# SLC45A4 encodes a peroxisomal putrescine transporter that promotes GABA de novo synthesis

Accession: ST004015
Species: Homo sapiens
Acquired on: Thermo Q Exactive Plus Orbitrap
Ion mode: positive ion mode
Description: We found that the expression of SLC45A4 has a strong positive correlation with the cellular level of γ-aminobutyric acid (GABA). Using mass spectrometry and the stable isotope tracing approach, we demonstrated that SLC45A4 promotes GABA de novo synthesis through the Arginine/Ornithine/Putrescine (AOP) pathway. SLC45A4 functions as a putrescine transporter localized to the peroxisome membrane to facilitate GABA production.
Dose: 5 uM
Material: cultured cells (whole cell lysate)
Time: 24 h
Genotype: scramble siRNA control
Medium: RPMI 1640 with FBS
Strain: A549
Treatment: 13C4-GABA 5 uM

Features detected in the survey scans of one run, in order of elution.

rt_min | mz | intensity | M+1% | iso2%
18.65 | 157.133 | 8.6e4 | - | -
18.67 | 388.211 | 2.2e5 | - | -
18.67 | 186.221 | 3.4e4 | - | -
18.69 | 139.123 | 1.3e5 | - | -
18.69 | 432.387 | 3.6e4 | - | -
18.71 | 431.383 | 1.3e5 | - | -
18.72 | 224.881 | 3.3e4 | - | -
18.73 | 408.285 | 3.9e4 | - | -
18.73 | 416.373 | 8.2e4 | - | -
18.73 | 323.189 | 3.4e4 | - | -
18.74 | 75.100 | 4.6e4 | - | -
18.81 | 149.013 | 5.8e4 | - | -
18.83 | 158.190 | 5.8e4 | - | -
18.84 | 407.283 | 2.2e5 | - | -
18.85 | 389.214 | 5.9e4 | - | -
18.86 | 322.185 | 2.2e5 | - | -
18.87 | 296.242 | 5.6e4 | - | -
18.88 | 238.201 | 1.9e5 | - | -
18.98 | 336.310 | 5.5e4 | - | -
18.98 | 273.253 | 3.7e4 | - | -
19.00 | 177.148 | 5.2e4 | - | -
19.01 | 329.243 | 3.6e4 | - | -
19.02 | 339.344 | 3.5e4 | - | -
19.06 | 230.916 | 5.3e4 | - | -
19.08 | 208.934 | 5.0e4 | - | -
19.12 | 149.117 | 3.4e4 | - | -
19.18 | 229.198 | 3.4e4 | - | -
19.22 | 217.107 | 1.9e5 | - | -
19.22 | 358.200 | 3.4e4 | - | -
19.22 | 168.138 | 3.2e4 | - | -
19.29 | 196.154 | 1.7e5 | - | -
19.30 | 124.076 | 5.8e4 | - | -
19.33 | 214.983 | 3.2e4 | - | -
19.36 | 324.237 | 3.1e4 | - | -
19.36 | 130.123 | 3.2e4 | - | -
19.42 | 182.190 | 3.5e4 | - | -
19.46 | 288.289 | 1.4e5 | - | -
19.48 | 131.162 | 7.1e4 | - | -
19.48 | 266.174 | 3.5e4 | - | -
19.50 | 144.174 | 1.1e5 | - | -
